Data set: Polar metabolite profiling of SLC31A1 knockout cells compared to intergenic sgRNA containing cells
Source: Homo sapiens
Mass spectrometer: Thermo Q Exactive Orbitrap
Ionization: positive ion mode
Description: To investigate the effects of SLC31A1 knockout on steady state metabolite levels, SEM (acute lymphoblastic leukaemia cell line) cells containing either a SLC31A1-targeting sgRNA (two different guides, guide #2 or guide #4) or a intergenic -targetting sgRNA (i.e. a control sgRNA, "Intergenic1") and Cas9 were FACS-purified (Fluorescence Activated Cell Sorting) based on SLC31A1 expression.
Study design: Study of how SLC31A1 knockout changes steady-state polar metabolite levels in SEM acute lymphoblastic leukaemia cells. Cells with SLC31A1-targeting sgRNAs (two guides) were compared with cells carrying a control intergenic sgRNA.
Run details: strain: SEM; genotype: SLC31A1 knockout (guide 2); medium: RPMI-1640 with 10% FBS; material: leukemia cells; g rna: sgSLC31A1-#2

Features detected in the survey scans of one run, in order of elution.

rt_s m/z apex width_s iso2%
496 221.065 2.1e5 14 -
496 306.129 1.4e5 13 -
496 208.072 1.3e5 6 -
496 147.080 1.2e5 55 -
497 121.040 1.1e6 10 -
497 159.040 1.1e6 12 -
497 247.129 6.2e5 10 -
497 144.066 5.9e5 30 -
497 236.150 5.4e5 12 -
497 247.079 3.1e5 12 -
497 109.040 2.6e5 10 -
497 281.026 2.3e5 10 -
497 231.145 2.2e5 13 -
497 279.118 2.2e5 14 -
497 186.053 1.8e5 10 -
497 224.113 1.5e5 9 -
497 228.098 1.1e5 29 -
497 117.066 1.1e5 65 -
498 247.092 7.1e5 13 -
498 216.050 3.3e5 15 -
498 316.102 1.8e5 27 -
498 293.035 1.5e5 12 -
498 193.061 1.3e5 15 -
498 256.092 1.1e5 10 -
499 164.055 3.8e5 39 -
499 186.040 2.4e5 72 -
499 950.707 2.1e5 18 -
499 276.071 1.9e5 38 -
499 377.053 1.3e5 10 -
499 377.099 1.1e5 5 -
501 196.060 1.1e6 12 -
501 86.060 9.6e5 63 -
501 140.071 6.7e5 10 -
501 194.118 6.5e5 226 -
501 354.083 5.3e5 5 -
501 235.092 3.8e5 17 -
501 361.054 3.4e5 9 -
501 150.076 3.3e5 14 -
501 248.076 3.1e5 36 -
501 178.050 2.8e5 13 -
